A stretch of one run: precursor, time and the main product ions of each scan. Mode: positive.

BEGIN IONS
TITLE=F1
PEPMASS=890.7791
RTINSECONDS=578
890.7732 100
873.7493 21
617.5120 52
603.5324 17
593.5115 5
591.4967 60
589.4834 2
577.5169 41
575.4998 5
569.4553 3
279.2314 2
END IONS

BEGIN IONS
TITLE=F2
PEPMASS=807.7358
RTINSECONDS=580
805.0696 10
795.6464 57
790.7902 9
790.7574 25
772.7424 6
772.7091 6
748.5068 18
725.5439 9
624.5801 7
624.5021 6
578.5219 51
577.5185 23
525.3950 5
515.3984 6
508.5103 7
184.0738 12
60.0646 12
59.0628 100
END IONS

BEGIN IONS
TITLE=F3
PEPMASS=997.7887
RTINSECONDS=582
997.7888 100
939.7214 8
937.5817 2
915.6855 4
822.6705 3
821.6548 5
821.6124 3
796.6380 7
795.6451 7
761.5997 3
503.4228 10
446.3764 9
445.3659 50
430.3745 3
429.3904 2
429.3676 4
427.3726 3
289.2745 2
237.0854 3
196.0383 3
195.0349 14
184.0735 4
END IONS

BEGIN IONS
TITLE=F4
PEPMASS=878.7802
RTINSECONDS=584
878.7733 100
861.7422 22
819.6198 6
796.6487 41
649.5372 4
623.4923 4
619.5427 4
605.5096 35
591.5065 24
579.5270 7
579.4936 19
577.5137 12
577.4729 5
575.5049 10
565.5211 13
563.5199 3
563.4976 3
559.4774 12
557.4523 8
533.4700 4
337.2718 5
184.0731 12
END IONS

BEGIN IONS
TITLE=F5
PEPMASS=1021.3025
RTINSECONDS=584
1021.2908 100
827.1362 4
821.6599 6
195.0320 5
59.0633 4
END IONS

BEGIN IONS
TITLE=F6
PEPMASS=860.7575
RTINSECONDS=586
843.7026 21
825.6883 2
603.5364 3
601.5208 5
599.5009 2
587.4657 4
577.5176 18
575.5036 8
573.4860 3
561.4453 2
551.5013 12
549.4877 100
547.4740 2
519.4377 2
313.2720 3
END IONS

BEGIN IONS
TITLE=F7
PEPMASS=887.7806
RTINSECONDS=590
870.7223 33
852.7159 3
614.4834 5
604.5337 2
578.5198 26
577.5173 13
576.5055 100
575.5015 52
END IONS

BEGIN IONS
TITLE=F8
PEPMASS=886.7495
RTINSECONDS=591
886.7455 100
869.7152 27
851.7012 3
613.4792 4
603.5314 3
601.5166 3
599.4993 4
589.4863 2
577.5162 37
575.5010 95
573.4915 2
313.2740 2
END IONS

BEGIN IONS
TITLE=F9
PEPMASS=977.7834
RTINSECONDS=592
977.7873 100
942.8707 1
912.4550 1
895.7422 2
892.6693 3
873.6589 1
847.6653 3
837.6762 1
813.6287 1
797.6823 2
797.6355 2
783.6534 5
783.6119 4
783.5611 17
773.5026 1
772.6354 1
771.6337 3
766.6938 1
253.0873 3
217.0235 1
100.1154 1
59.0627 4
END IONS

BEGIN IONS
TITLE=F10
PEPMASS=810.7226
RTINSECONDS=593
810.7197 100
808.0921 2
808.0558 3
751.5936 5
751.5131 5
627.5123 3
603.5346 12
579.5343 13
575.5048 25
551.5013 21
549.4865 12
547.4752 19
537.4996 3
537.4507 3
523.4687 4
521.4558 22
519.4417 22
495.4419 22
493.4270 26
211.2063 4
184.0745 40
59.0634 8
END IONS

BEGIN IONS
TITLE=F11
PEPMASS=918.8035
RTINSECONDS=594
901.7276 58
647.4996 13
625.5201 6
623.5005 41
621.5448 3
621.4877 35
619.5287 38
619.4749 4
617.5128 26
605.5504 20
603.5337 14
599.5027 34
597.4872 100
573.4855 27
571.4731 6
339.2927 3
337.2752 13
335.2581 3
311.2578 7
287.2374 6
269.2276 5
203.1800 5
END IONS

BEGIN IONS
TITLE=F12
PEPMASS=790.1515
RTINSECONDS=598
772.7535 19
731.5041 2
601.5244 2
551.5042 2
523.4686 2
518.5363 3
516.5099 3
493.4293 3
491.4916 2
491.3998 3
490.4976 100
252.2706 20
184.0733 11
END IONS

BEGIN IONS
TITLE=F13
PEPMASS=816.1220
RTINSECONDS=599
799.6794 22
798.7980 4
798.7696 4
758.5672 29
599.5101 6
577.5145 44
575.5038 27
551.4925 3
549.4975 5
549.4787 10
543.4406 8
523.4676 3
521.4542 9
519.4415 15
517.4424 3
517.4199 10
516.5142 23
515.4028 5
495.4336 19
313.2737 6
185.0772 6
184.0739 100
END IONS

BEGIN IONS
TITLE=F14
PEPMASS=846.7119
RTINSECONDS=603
844.0273 4
829.7178 75
811.7052 12
603.5228 13
602.5206 9
601.5099 70
600.5053 49
599.5004 14
577.5054 9
576.5038 7
575.4943 41
574.4889 29
573.4793 38
572.4741 22
571.4697 5
551.4934 46
550.4896 48
549.4799 100
548.4740 78
547.4677 49
546.4581 23
545.4569 7
END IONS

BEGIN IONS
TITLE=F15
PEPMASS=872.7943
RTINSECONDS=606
869.9594 4
855.7316 97
837.7226 14
627.5248 4
603.5225 6
602.5204 4
601.5099 32
600.5043 27
599.4954 73
598.4896 47
597.4844 13
577.5086 76
576.5054 71
575.4957 100
574.4911 64
573.4833 34
572.4734 13
549.4774 4
313.2729 4
263.2351 5
262.2243 5
261.2211 6
END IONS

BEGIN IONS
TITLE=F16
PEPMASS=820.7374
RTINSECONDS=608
820.7318 50
818.1005 6
803.7079 17
785.6980 2
603.5300 62
577.5147 42
575.4987 74
549.4832 72
547.4677 71
523.4684 52
521.4523 100
519.7855 2
519.4380 2
339.2887 2
313.2733 2
265.2525 6
263.2370 2
239.2370 2
237.2211 3
211.2057 3
END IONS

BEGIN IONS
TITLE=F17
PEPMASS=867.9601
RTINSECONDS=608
850.7463 6
799.6752 15
603.5308 77
580.5280 15
579.5157 12
578.5208 11
577.5138 49
575.5021 82
565.8138 6
563.8069 6
553.5231 8
553.4882 7
552.5140 7
551.4985 6
549.4833 90
547.4669 86
523.4661 74
521.4521 100
339.2905 9
265.2517 11
247.2371 7
239.2353 7
END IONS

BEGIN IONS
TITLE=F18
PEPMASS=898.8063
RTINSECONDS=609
881.7465 97
863.7283 10
627.5198 8
626.5196 5
625.5095 10
624.5016 6
603.5229 46
602.5208 42
601.5092 100
600.5047 83
599.4967 61
598.4882 35
597.4839 10
577.5093 11
576.5050 10
575.4951 9
574.4873 5
549.4797 3
339.2872 3
338.2762 3
263.2368 3
261.2206 3
END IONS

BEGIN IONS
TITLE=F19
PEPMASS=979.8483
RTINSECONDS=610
979.8431 100
976.6929 1
962.8152 3
962.7662 2
961.8066 1
944.7967 2
944.7601 1
926.8010 2
894.6998 2
864.6897 1
799.6346 1
785.6680 1
785.6331 1
785.6083 1
785.5831 2
784.5648 2
601.5092 1
576.4844 1
184.0774 1
177.1321 1
101.1148 1
100.1119 6
END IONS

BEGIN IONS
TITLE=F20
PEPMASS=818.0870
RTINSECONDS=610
800.7424 30
782.6900 40
759.5696 20
601.5350 33
579.5468 17
579.5234 19
577.4979 9
575.5054 17
573.4865 30
573.4697 17
551.5067 19
551.4941 17
547.4760 21
547.4628 21
545.4553 81
523.4924 33
521.4534 100
520.5423 8
520.4731 12
519.4469 84
518.5337 36
184.0753 56
END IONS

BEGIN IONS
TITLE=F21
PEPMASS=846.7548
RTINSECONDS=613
846.7480 56
844.0341 8
829.7238 47
811.7145 10
603.5294 13
601.5142 82
577.5150 10
575.4988 77
573.4834 85
551.5042 9
549.4839 100
547.4681 77
523.4703 3
339.2890 3
337.2737 3
313.2741 4
311.2588 3
285.2431 3
265.2531 4
263.2379 12
245.2272 4
237.2218 4
END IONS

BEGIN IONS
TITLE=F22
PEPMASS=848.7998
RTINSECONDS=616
846.0461 4
831.7330 37
813.7200 8
605.5389 5
603.5249 60
602.5214 43
601.5173 12
579.5201 6
578.5232 5
577.5091 61
576.5053 50
575.4950 100
574.4904 72
573.4870 20
553.5095 18
552.5041 19
551.4949 96
550.4902 87
549.4807 80
548.4750 51
547.4700 18
263.2355 3
END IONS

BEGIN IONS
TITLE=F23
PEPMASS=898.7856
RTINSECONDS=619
898.7776 78
895.8936 8
881.7511 94
863.7430 19
627.5316 11
625.5151 37
603.5284 45
601.5135 100
599.4982 87
597.4835 5
577.5137 6
575.4999 38
573.4858 5
549.4843 4
339.2885 9
337.2734 7
319.2626 3
289.2527 4
265.2527 5
263.2371 10
261.2217 6
245.2267 4
END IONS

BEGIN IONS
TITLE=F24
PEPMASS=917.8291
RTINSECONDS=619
914.8052 4
900.8823 5
900.7676 35
899.8586 25
882.8564 5
873.7723 5
856.7412 7
615.4883 5
606.5511 100
605.5448 51
604.5340 28
603.5283 15
602.5303 10
601.5178 10
578.5144 4
577.5140 6
576.5145 13
575.5099 6
575.4920 6
573.4785 3
100.1138 4
59.0628 9
END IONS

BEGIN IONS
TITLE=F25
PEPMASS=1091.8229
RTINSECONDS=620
1091.8253 13
1031.7596 3
927.7402 3
237.0839 100
195.0360 16
END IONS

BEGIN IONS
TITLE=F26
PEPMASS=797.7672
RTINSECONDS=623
580.5368 14
579.5316 5
552.5068 51
551.5031 21
524.4753 100
523.4720 55
496.4435 17
495.4394 11
END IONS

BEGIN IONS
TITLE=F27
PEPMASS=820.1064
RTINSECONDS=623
802.6887 7
761.6015 4
603.5282 12
579.5411 15
577.5118 15
575.4994 40
552.5259 16
552.5049 17
551.5135 19
551.4968 9
549.4789 25
548.4730 10
547.4657 74
524.4896 34
524.4735 34
523.4741 100
523.3237 5
521.4555 61
520.5363 22
519.4531 5
496.4478 12
263.2389 9
END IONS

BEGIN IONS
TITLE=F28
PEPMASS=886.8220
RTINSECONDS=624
869.7555 41
868.8447 13
851.7430 4
627.5326 5
615.5339 4
613.5167 16
612.6014 3
603.5322 9
601.5176 49
599.5020 43
591.5317 14
589.5184 100
587.5023 61
577.5160 4
575.4993 13
573.4891 5
563.5012 9
339.2906 3
263.2383 3
END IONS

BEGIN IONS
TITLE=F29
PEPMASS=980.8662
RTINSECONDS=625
980.8598 100
945.8066 1
895.6815 2
879.7357 3
854.7333 1
786.5977 17
649.5161 1
640.4871 1
639.5010 1
638.4813 4
625.5372 1
614.4825 2
612.4551 1
603.5374 2
602.5170 2
578.5144 2
577.5020 3
576.5173 2
575.5059 1
429.0905 1
122.0829 5
100.1136 6
END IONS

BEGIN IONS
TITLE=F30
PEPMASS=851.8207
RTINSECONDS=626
849.0435 2
834.7512 4
606.5421 14
605.5395 16
604.5359 7
603.5314 3
580.5269 21
579.5238 24
578.5132 86
577.5092 100
576.5054 47
575.5010 12
554.5118 30
553.5082 39
552.4995 56
551.4943 58
550.4893 30
549.4832 12
END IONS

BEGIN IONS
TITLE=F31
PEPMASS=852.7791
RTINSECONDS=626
852.7792 100
835.7507 1
607.5438 2
606.5446 3
605.5389 2
604.5375 1
581.5272 4
580.5289 5
579.5159 17
578.5112 24
577.5090 14
576.5068 6
575.4974 1
555.5142 4
554.5110 8
553.5026 11
552.4982 13
551.4938 9
550.4886 4
549.4844 1
END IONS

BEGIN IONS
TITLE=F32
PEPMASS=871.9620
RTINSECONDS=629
854.8260 12
854.7654 25
854.7355 18
813.6247 36
600.5238 8
600.5078 13
599.4990 21
598.5955 8
576.5035 15
575.5242 20
574.6018 11
574.5828 15
574.4938 9
573.4803 25
572.5787 100
565.5150 30
551.5162 41
550.4918 20
549.5095 10
537.4924 52
252.2761 10
184.0726 9
END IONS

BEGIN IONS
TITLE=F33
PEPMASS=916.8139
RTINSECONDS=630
916.8103 79
614.8935 5
613.8904 51
612.8844 100
611.8776 46
610.8709 4
59.0633 18
END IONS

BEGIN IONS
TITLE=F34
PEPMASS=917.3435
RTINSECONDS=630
917.3404 88
914.3920 2
614.8951 10
613.8901 72
612.8831 100
611.8789 16
610.8956 2
END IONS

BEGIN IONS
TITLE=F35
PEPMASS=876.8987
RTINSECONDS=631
873.9756 5
859.7667 33
841.7530 6
605.5411 12
604.5381 10
603.5253 99
602.5220 86
601.5186 29
579.5245 82
578.5214 80
577.5110 100
576.5063 86
575.5026 36
574.4863 3
553.5110 3
552.5063 3
339.2884 2
314.2787 2
313.2739 3
265.2509 3
264.2403 4
263.2377 4
END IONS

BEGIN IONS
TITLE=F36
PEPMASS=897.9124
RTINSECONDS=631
880.8479 35
880.7479 21
880.7072 7
624.5100 11
623.5126 8
604.5471 22
603.5260 83
602.5276 68
601.5255 37
600.6059 50
600.4936 17
599.5167 10
599.4933 10
598.5847 31
598.4934 10
579.5242 63
578.5273 77
577.5142 92
576.5033 100
575.5061 41
552.5033 10
551.5126 10
END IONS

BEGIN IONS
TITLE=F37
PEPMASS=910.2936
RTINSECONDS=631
910.2977 100
907.3827 1
905.7584 16
828.7249 1
827.7280 1
627.5375 1
625.5280 1
623.5193 1
623.4953 1
613.8890 2
612.8927 3
612.8613 1
611.8788 6
610.8758 10
609.8665 12
608.8629 14
607.8519 16
606.8471 18
605.8422 15
604.8317 1
604.5370 1
603.5294 1
END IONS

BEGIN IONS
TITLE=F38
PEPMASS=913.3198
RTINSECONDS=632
913.3212 100
896.7853 1
895.8641 3
895.7643 1
894.8599 11
630.6187 1
625.5176 1
615.5368 1
614.6216 2
614.5205 1
613.8906 5
613.5208 2
612.8856 11
611.8786 18
610.8732 27
609.8660 33
608.8592 28
607.8488 2
599.5099 1
592.5394 2
591.5342 5
264.2685 2
END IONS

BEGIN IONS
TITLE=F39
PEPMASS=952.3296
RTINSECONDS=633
952.3306 34
935.7979 54
934.7961 40
758.5635 25
678.5532 13
655.5645 35
654.5494 13
653.5482 62
652.5365 48
651.5290 30
650.5215 25
649.5161 14
631.5576 11
630.5521 32
629.5442 32
628.5372 23
627.5349 27
606.5536 38
605.5478 36
604.5386 100
603.5336 78
601.5184 17
END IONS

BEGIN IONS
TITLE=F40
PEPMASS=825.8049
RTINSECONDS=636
580.5364 15
579.5328 6
552.5052 100
551.5024 67
524.4751 17
523.4714 10
239.2369 2
END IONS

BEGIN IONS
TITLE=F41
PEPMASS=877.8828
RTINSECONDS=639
874.9841 7
860.7748 19
842.7617 2
606.5469 7
605.5529 3
604.5345 93
603.5307 67
602.5996 3
580.5333 25
580.0947 3
579.5317 17
578.5182 100
577.5145 86
576.5046 30
575.5016 18
339.2898 3
313.2736 2
266.2565 4
265.2531 7
239.2374 3
END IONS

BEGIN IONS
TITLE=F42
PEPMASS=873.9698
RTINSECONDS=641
870.9913 10
856.8477 12
856.7879 9
856.7481 42
603.5272 9
602.5284 9
602.5036 9
601.5165 35
600.5905 10
600.5070 59
599.5014 23
591.5245 8
578.5198 17
577.5113 32
576.5037 95
575.5009 65
574.5899 100
574.4812 21
573.5176 7
573.4885 14
551.5039 9
252.2722 10
END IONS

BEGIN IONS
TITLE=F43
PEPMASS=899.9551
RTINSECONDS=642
896.8655 6
882.7903 20
882.7413 18
881.7535 100
864.7386 10
626.5164 34
625.5289 12
625.4835 9
604.5461 9
603.5270 9
602.5197 39
601.5284 11
601.5076 28
600.6063 56
600.5059 37
599.5073 31
578.5234 48
577.5209 40
577.4908 7
576.5209 9
287.2381 14
252.2655 7
END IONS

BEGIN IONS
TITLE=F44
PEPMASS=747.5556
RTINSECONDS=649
747.5569 100
379.2111 13
369.3497 41
337.1966 3
319.1907 27
287.2689 3
243.2142 3
203.1831 3
184.0737 6
161.1348 3
149.1353 2
147.1126 1
135.1184 1
END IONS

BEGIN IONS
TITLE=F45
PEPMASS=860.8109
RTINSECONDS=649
843.7749 24
601.5165 15
589.5540 7
587.5370 68
579.5316 13
577.5101 2
575.5030 12
563.5380 100
561.5214 56
551.5018 11
END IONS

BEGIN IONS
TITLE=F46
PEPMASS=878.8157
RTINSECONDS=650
878.8112 63
875.9928 6
861.7877 8
633.5790 2
607.5569 3
605.5461 100
604.5338 2
603.6072 3
579.5299 91
578.5239 4
577.5148 94
575.6666 3
551.5013 14
549.4853 2
341.3044 2
267.2676 3
265.2524 5
239.2368 3
END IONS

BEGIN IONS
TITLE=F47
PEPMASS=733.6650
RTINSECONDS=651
733.6567 100
675.4729 4
369.3578 6
184.0729 24
59.0621 31
END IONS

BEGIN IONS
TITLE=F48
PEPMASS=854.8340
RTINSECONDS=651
609.5701 4
608.5647 3
581.5407 100
580.5363 88
579.5336 25
553.5082 53
552.5059 53
551.5029 17
END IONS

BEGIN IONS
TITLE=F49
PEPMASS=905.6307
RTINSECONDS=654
902.9240 4
888.8074 10
632.5689 26
631.5655 12
608.5682 26
607.5663 15
606.5516 100
605.5487 84
604.5370 83
603.5340 65
578.5229 16
577.5187 10
576.5066 8
575.5032 5
265.2537 3
END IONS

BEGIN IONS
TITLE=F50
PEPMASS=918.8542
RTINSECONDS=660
918.8460 100
901.8155 1
673.6039 1
659.5961 1
647.5948 1
645.5798 7
633.5800 1
631.5649 4
621.5790 7
619.5619 27
617.5479 14
605.5457 12
603.5338 8
591.5357 4
589.5192 2
577.5186 3
575.5009 4
561.4874 1
547.4722 1
END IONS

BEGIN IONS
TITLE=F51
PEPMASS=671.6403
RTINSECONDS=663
671.6405 44
372.3632 40
371.3596 100
370.3554 77
369.3523 26
303.2280 2
288.2766 2
259.2393 2
244.2180 2
162.1363 3
161.1327 3
147.1192 3
135.1180 2
END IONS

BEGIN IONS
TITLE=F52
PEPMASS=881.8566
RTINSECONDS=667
664.6353 3
636.6011 5
635.5932 2
608.5688 74
607.5651 35
580.5376 100
579.5355 53
552.5057 10
551.5035 6
524.4761 4
523.4739 3
END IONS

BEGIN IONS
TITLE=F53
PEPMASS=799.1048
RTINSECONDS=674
799.1052 21
605.0735 29
587.0638 5
411.0460 100
393.0329 4
217.0184 55
END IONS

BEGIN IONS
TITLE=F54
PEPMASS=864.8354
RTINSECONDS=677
864.8313 86
847.8055 19
619.6044 2
605.5480 5
593.5808 4
591.5678 100
579.5319 6
577.5181 20
565.5529 91
563.5384 30
END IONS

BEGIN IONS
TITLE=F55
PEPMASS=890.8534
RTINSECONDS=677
890.8446 100
873.8223 12
808.5800 3
645.6011 3
619.5984 5
617.5841 41
605.5459 7
603.5306 10
593.5842 37
591.5681 81
589.5545 18
575.5021 6
565.5582 2
563.5413 2
561.5205 2
END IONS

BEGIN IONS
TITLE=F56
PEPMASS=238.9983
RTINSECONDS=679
239.0020 100
197.0390 38
197.0025 15
196.0400 38
180.9849 20
179.1477 7
163.1091 5
163.0753 76
151.1199 7
135.9794 3
133.0796 5
118.9732 16
117.9719 20
116.9692 41
105.0353 35
88.9378 6
81.0721 6
80.9490 5
77.0420 11
59.0561 12
END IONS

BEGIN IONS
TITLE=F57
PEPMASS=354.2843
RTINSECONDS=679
354.2829 100
337.2503 3
337.2218 1
319.2603 2
294.0038 3
291.2781 1
268.9999 1
245.1932 3
195.0354 4
175.1324 26
163.1353 5
119.0685 2
107.0831 5
103.0769 41
101.1044 2
100.1121 1
89.0641 2
87.0454 5
59.0610 1
59.0522 6
57.0749 3
END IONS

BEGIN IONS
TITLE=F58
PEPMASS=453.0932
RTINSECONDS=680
453.0921 25
259.0647 100
217.0912 5
217.0160 23
END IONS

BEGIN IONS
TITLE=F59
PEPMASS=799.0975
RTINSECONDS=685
799.1036 18
605.0751 36
587.0579 5
411.0445 100
217.0166 48
END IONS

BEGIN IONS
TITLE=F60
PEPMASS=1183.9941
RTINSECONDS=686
1183.9852 100
884.7645 2
603.5239 1
602.5146 1
503.4220 2
488.4264 2
445.3661 22
429.3707 62
END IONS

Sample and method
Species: Homo sapiens
Study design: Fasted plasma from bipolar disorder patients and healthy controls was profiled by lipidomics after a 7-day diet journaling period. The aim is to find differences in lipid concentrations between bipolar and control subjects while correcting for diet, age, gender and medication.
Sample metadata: material: fasted plasma; method: positive mode QTOF; clinical group: bipolar disorder (type I)
Dataset: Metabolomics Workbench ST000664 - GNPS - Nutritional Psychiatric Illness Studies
